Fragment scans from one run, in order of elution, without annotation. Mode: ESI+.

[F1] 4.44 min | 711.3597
# TALL [above 50% of base peak]
230.1140, 428.2136, 699.3947
# MEDIUM [15-50%]
229.1574, 244.1313, 323.1708, 341.1833, 344.1861, 429.2106, 599.3254

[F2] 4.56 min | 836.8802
# TALL [above 50% of base peak]
344.1541, 725.3563, 726.3535
# MEDIUM [15-50%]
215.1183, 230.0932, 245.0916, 331.1358, 345.1494, 360.1590, 440.2097

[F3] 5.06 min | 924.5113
# TALL [above 50% of base peak]
922.0121
# MEDIUM [15-50%]
227.1009, 344.1819, 923.0093
# SHORT [below 15%]
345.1893, 411.2177, 463.1736, 584.3265, 785.5098, 921.4526

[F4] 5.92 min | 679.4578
# TALL [above 50% of base peak]
679.4583
# MEDIUM [15-50%]
453.1782
# SHORT [below 15%]
192.0361, 199.1084, 229.1587, 342.1205, 476.8396, 502.3944, 605.1116, 637.8801

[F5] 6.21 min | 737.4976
# TALL [above 50% of base peak]
737.4985
# MEDIUM [15-50%]
406.0452
# SHORT [below 15%]
86.0970, 229.0580, 268.1974, 284.9809, 343.2314, 344.1675, 437.1964, 699.2598

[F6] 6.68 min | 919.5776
# TALL [above 50% of base peak]
454.2933, 466.2879
# MEDIUM [15-50%]
80.9488, 95.0140, 179.1441, 247.2471, 249.0290, 448.2756, 469.9232, 787.1813

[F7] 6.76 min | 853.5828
# TALL [above 50% of base peak]
853.5836
# SHORT [below 15%]
131.0045, 140.0687, 184.9320, 269.0283, 481.9142, 533.0861, 534.6616, 535.3145, 605.1990

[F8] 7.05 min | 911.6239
# TALL [above 50% of base peak]
911.6273
# MEDIUM [15-50%]
577.5240, 578.5408, 593.8039
# SHORT [below 15%]
185.1347, 465.3486, 556.0102, 608.9896, 646.7433, 795.0756

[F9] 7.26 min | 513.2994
# TALL [above 50% of base peak]
473.2632
# MEDIUM [15-50%]
353.3052
# SHORT [below 15%]
97.8779, 217.1932, 292.8030, 391.3748, 405.1927, 455.2504, 467.3455, 474.2586

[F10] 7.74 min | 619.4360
# TALL [above 50% of base peak]
619.4323
# MEDIUM [15-50%]
339.2249
# SHORT [below 15%]
180.8001, 199.1221, 292.9353, 304.9927, 416.2754, 422.9538, 429.7306, 476.8387

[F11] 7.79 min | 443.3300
# TALL [above 50% of base peak]
443.3303
# MEDIUM [15-50%]
263.0909, 441.3509
# SHORT [below 15%]
147.1192, 148.0369, 250.9711, 303.2003, 340.3139, 377.3056, 440.4660

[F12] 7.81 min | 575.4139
# TALL [above 50% of base peak]
575.4092
# MEDIUM [15-50%]
164.9211, 379.1580
# SHORT [below 15%]
103.0966, 123.1199, 212.8382, 266.8028, 278.9425, 361.8859, 547.3030

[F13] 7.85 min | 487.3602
# TALL [above 50% of base peak]
487.3609
# SHORT [below 15%]
126.1250, 158.0229, 158.9865, 175.0335, 199.1255, 371.2572, 388.7254, 418.2909, 471.1143

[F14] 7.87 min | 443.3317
# TALL [above 50% of base peak]
443.3330
# MEDIUM [15-50%]
340.3194
# SHORT [below 15%]
120.9872, 161.9879, 209.1073, 247.0750, 283.2650, 284.2584, 312.7979, 382.4161

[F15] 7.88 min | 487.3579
# TALL [above 50% of base peak]
487.3600
# MEDIUM [15-50%]
175.0303
# SHORT [below 15%]
101.0579, 158.9634, 159.0938, 254.0195, 286.9405, 437.9622, 445.2687, 448.5383

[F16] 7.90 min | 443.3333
# TALL [above 50% of base peak]
443.3351
# MEDIUM [15-50%]
283.2633
# SHORT [below 15%]
81.0795, 132.9115, 149.0136, 175.0307, 194.9314, 210.9170, 282.1993, 311.9308

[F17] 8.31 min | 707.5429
# TALL [above 50% of base peak]
365.2671
# SHORT [below 15%]
83.0859, 159.2071, 315.1341, 351.2893, 366.2719, 483.8239, 495.8483, 519.3563, 538.4984

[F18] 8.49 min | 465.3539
# TALL [above 50% of base peak]
465.3558
# MEDIUM [15-50%]
188.9464, 225.0456, 311.2955, 328.3195, 368.3565, 369.3510
# SHORT [below 15%]
302.7610, 331.2176, 426.1775

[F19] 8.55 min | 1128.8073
# TALL [above 50% of base peak]
465.3561
# MEDIUM [15-50%]
445.2236, 466.3596
# SHORT [below 15%]
333.0224, 334.1262, 437.1814, 496.9687, 525.2168, 757.9474, 920.7467

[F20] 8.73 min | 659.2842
# TALL [above 50% of base peak]
659.2827
# MEDIUM [15-50%]
204.9342, 456.8539, 495.2585, 551.3160
# SHORT [below 15%]
117.0639, 244.8489, 270.9554, 308.8271, 657.5464

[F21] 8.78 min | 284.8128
# TALL [above 50% of base peak]
175.0638, 186.0540
# MEDIUM [15-50%]
133.0421, 146.0581, 175.0859, 176.0685, 188.0714, 200.0633, 215.8945, 232.1254

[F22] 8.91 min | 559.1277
# TALL [above 50% of base peak]
559.1311
# MEDIUM [15-50%]
167.0517, 226.0422, 557.3394
# SHORT [below 15%]
87.0402, 316.8293, 346.7832, 365.9773, 441.7393, 480.8318

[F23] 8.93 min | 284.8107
# TALL [above 50% of base peak]
175.0619, 186.0545
# MEDIUM [15-50%]
147.0679, 188.0689, 200.0681
# SHORT [below 15%]
72.9845, 93.0552, 130.0663, 146.0573, 173.0789

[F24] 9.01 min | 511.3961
# TALL [above 50% of base peak]
511.3952
# SHORT [below 15%]
113.0912, 141.1317, 145.1176, 247.0532, 256.1119, 257.2415, 380.1532, 399.2737, 441.3011

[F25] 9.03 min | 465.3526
# TALL [above 50% of base peak]
465.3521
# MEDIUM [15-50%]
353.2277
# SHORT [below 15%]
150.9294, 195.1116, 197.1300, 201.0513, 219.1399, 226.0413, 311.3338, 463.3256

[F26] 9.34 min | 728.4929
# TALL [above 50% of base peak]
685.4326
# MEDIUM [15-50%]
591.5368, 686.4340
# SHORT [below 15%]
133.0807, 175.1333, 198.8667, 274.1682, 419.8926, 483.3021, 504.7127

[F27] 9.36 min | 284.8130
# TALL [above 50% of base peak]
175.0606, 186.0547
# MEDIUM [15-50%]
132.0452, 146.0575, 187.0578, 188.0703
# SHORT [below 15%]
147.0669, 200.0687, 201.0854, 214.0865

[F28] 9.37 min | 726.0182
# TALL [above 50% of base peak]
685.4308
# MEDIUM [15-50%]
175.1300, 244.1657, 686.4417, 687.4327
# SHORT [below 15%]
117.0907, 177.1120, 188.2016, 551.4968, 710.5455

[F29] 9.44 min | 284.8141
# TALL [above 50% of base peak]
186.0549
# MEDIUM [15-50%]
146.0621, 147.0664, 175.0621, 188.0695
# SHORT [below 15%]
95.0413, 176.0741, 192.8720, 200.0732, 202.0867

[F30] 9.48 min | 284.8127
# TALL [above 50% of base peak]
146.0586, 175.0631, 186.0538, 188.0690
# MEDIUM [15-50%]
73.8910, 174.0536, 187.0581, 200.0694, 202.0830
# SHORT [below 15%]
198.0942

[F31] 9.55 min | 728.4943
# TALL [above 50% of base peak]
685.4365, 686.4418
# MEDIUM [15-50%]
157.0997, 186.1206, 274.6995, 284.8272, 591.5374, 687.4423
# SHORT [below 15%]
214.1370, 244.1598

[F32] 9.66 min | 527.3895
# TALL [above 50% of base peak]
527.3892
# MEDIUM [15-50%]
180.1404, 291.2637, 383.6962, 525.2892
# SHORT [below 15%]
133.0877, 190.9080, 198.0603, 351.8811, 525.3250

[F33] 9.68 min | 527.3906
# TALL [above 50% of base peak]
527.3915
# MEDIUM [15-50%]
184.8945, 198.9709
# SHORT [below 15%]
131.0273, 175.0332, 185.8876, 257.2045, 319.3366, 343.2206, 486.3857

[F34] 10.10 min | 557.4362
# TALL [above 50% of base peak]
557.4327
# SHORT [below 15%]
80.9455, 109.1022, 176.0664, 207.0979, 287.2651, 345.7749, 358.7512, 384.7265, 536.3608

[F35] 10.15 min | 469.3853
# TALL [above 50% of base peak]
469.3855
# SHORT [below 15%]
90.9769, 162.9079, 179.0590, 184.8780, 200.8625, 220.9535, 308.2129, 412.7466, 427.2579

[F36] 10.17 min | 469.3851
# TALL [above 50% of base peak]
469.3850
# MEDIUM [15-50%]
162.9068, 184.8857
# SHORT [below 15%]
135.1183, 144.8712, 162.0491, 227.0618, 242.8531, 305.7504, 450.2836

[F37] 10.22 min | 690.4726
# TALL [above 50% of base peak]
551.5026
# MEDIUM [15-50%]
177.1235, 216.9223, 235.1645, 690.4769
# SHORT [below 15%]
215.1478, 342.7686, 352.8004, 354.8009, 577.5203

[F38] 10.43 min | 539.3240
# TALL [above 50% of base peak]
497.2800, 539.3299
# MEDIUM [15-50%]
87.0423, 175.0399, 196.1156, 218.9931, 441.2117, 498.2764, 499.2759, 500.2850

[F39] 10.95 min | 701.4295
# TALL [above 50% of base peak]
701.4309
# SHORT [below 15%]
184.8895, 203.1199, 215.1472, 244.1684, 256.9654, 496.8308, 642.5044, 644.3449, 698.9600

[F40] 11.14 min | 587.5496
# TALL [above 50% of base peak]
587.5477
# SHORT [below 15%]
162.0470, 173.0015, 209.1142, 216.9242, 222.9773, 242.8449, 250.8907, 309.2901, 434.1952

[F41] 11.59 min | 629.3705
# TALL [above 50% of base peak]
629.3678
# MEDIUM [15-50%]
158.9641
# SHORT [below 15%]
87.0475, 109.0247, 118.1027, 206.9822, 222.9726, 226.9470, 340.0044, 506.3122

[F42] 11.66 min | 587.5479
# TALL [above 50% of base peak]
587.5473
# MEDIUM [15-50%]
216.9209, 459.3272
# SHORT [below 15%]
80.9472, 134.0187, 162.0569, 226.9486, 316.1270, 336.9270, 537.2866

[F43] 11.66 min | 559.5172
# TALL [above 50% of base peak]
559.5157
# MEDIUM [15-50%]
158.9646, 226.9514
# SHORT [below 15%]
175.0415, 189.0182, 216.9247, 336.9562, 473.2919, 534.0429, 544.9213

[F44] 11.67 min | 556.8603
# TALL [above 50% of base peak]
93.9842, 158.9644, 162.0518, 176.0676, 184.8893, 218.9228, 226.9485, 313.8478, 381.9590, 429.3038

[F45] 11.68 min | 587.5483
# TALL [above 50% of base peak]
587.5474
# SHORT [below 15%]
90.9771, 106.9616, 158.9603, 218.9288, 296.2155, 338.9518, 424.8301, 446.4797, 546.4308

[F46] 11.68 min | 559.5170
# TALL [above 50% of base peak]
559.5170
# MEDIUM [15-50%]
158.9681
# SHORT [below 15%]
80.9484, 191.0242, 218.9210, 221.1377, 226.9500, 242.8725, 357.1528, 536.8998

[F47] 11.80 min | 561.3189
# TALL [above 50% of base peak]
559.3782, 559.5129, 561.3238
# MEDIUM [15-50%]
90.9792, 176.0606, 227.2104, 310.3089, 515.3076
# SHORT [below 15%]
133.0964, 269.0075

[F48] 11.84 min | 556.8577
# TALL [above 50% of base peak]
216.9225, 226.9483, 553.8354
# MEDIUM [15-50%]
163.0486, 217.9384, 218.9199, 293.0544, 353.1913, 355.2041, 554.3385

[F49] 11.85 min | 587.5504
# TALL [above 50% of base peak]
587.5494
# MEDIUM [15-50%]
418.2545, 474.3110, 475.3217, 530.3754, 531.3774
# SHORT [below 15%]
178.0211, 216.9230, 226.9533, 419.2463

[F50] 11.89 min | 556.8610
# TALL [above 50% of base peak]
216.9223, 226.9510, 252.8880, 252.9607, 352.8990, 353.0551, 356.0572, 397.1278, 422.9577, 553.8386

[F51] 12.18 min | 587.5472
# TALL [above 50% of base peak]
587.5509
# MEDIUM [15-50%]
176.0656, 226.9547
# SHORT [below 15%]
87.0423, 90.9826, 148.9384, 156.9974, 459.3343, 519.2520, 585.5293

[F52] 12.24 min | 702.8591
# TALL [above 50% of base peak]
226.9488
# MEDIUM [15-50%]
148.9834, 326.9747, 355.0775, 362.9324, 430.9087, 486.2588
# SHORT [below 15%]
113.9844, 222.9779, 509.7967

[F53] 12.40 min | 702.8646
# TALL [above 50% of base peak]
226.9506
# MEDIUM [15-50%]
158.9635, 216.9208, 216.9538, 227.9562, 298.0207, 328.3311, 362.9308, 430.9081, 645.3649

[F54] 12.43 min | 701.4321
# TALL [above 50% of base peak]
226.9550
# MEDIUM [15-50%]
158.9632, 158.9833, 169.8394, 239.2402, 243.9399, 362.9221, 698.9764, 699.4479, 701.4283

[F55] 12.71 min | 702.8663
# TALL [above 50% of base peak]
226.9496
# MEDIUM [15-50%]
158.9624, 175.0363, 226.9753, 362.9201, 699.9427
# SHORT [below 15%]
90.9789, 232.9684, 306.8851, 332.8340

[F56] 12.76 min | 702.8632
# TALL [above 50% of base peak]
226.9498
# MEDIUM [15-50%]
158.9638, 362.9259
# SHORT [below 15%]
176.0621, 230.9847, 236.0396, 364.9594, 647.3661, 676.4475, 683.3915

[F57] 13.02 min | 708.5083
# TALL [above 50% of base peak]
607.3902
# MEDIUM [15-50%]
200.9493, 226.9471, 312.0490, 336.9225, 495.2594, 551.3270, 608.3929, 663.4485, 664.4488

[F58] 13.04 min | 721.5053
# TALL [above 50% of base peak]
685.4347
# MEDIUM [15-50%]
176.0499, 226.9464, 686.4334
# SHORT [below 15%]
135.1230, 158.9634, 392.8983, 591.4382, 607.3815, 663.4462

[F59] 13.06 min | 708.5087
# TALL [above 50% of base peak]
495.2654, 551.3242, 607.3892, 663.4493
# MEDIUM [15-50%]
552.3294, 608.3882, 664.4539
# SHORT [below 15%]
496.2726, 553.3312, 609.3970

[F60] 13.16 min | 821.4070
# TALL [above 50% of base peak]
685.4299
# MEDIUM [15-50%]
157.0848, 686.4407
# SHORT [below 15%]
156.1354, 158.1297, 158.9607, 161.1109, 226.9515, 687.4301, 687.5063

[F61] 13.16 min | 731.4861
# TALL [above 50% of base peak]
686.4359, 687.4373
# MEDIUM [15-50%]
688.4418
# SHORT [below 15%]
158.9633, 430.9095, 591.5388, 592.5426, 685.4315, 687.5314, 689.4393

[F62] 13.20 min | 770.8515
# TALL [above 50% of base peak]
226.9515
# MEDIUM [15-50%]
362.9260, 430.9135
# SHORT [below 15%]
110.0709, 111.1212, 164.0085, 195.0057, 198.9789, 294.9442, 768.5312

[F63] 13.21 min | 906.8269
# TALL [above 50% of base peak]
226.9506, 242.2857, 362.9315, 430.9147, 498.9000
# MEDIUM [15-50%]
243.2840, 247.1654, 566.8885, 607.3893, 663.4539

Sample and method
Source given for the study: Homo sapiens
Acquired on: maXis
Preparation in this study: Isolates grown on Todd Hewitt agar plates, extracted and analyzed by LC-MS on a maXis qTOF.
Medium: Todd Hewitt agar
Material: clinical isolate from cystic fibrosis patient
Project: CF Strains Todd Hewitt Agar
Keywords: Cystic fibrosis, bacterial isolates
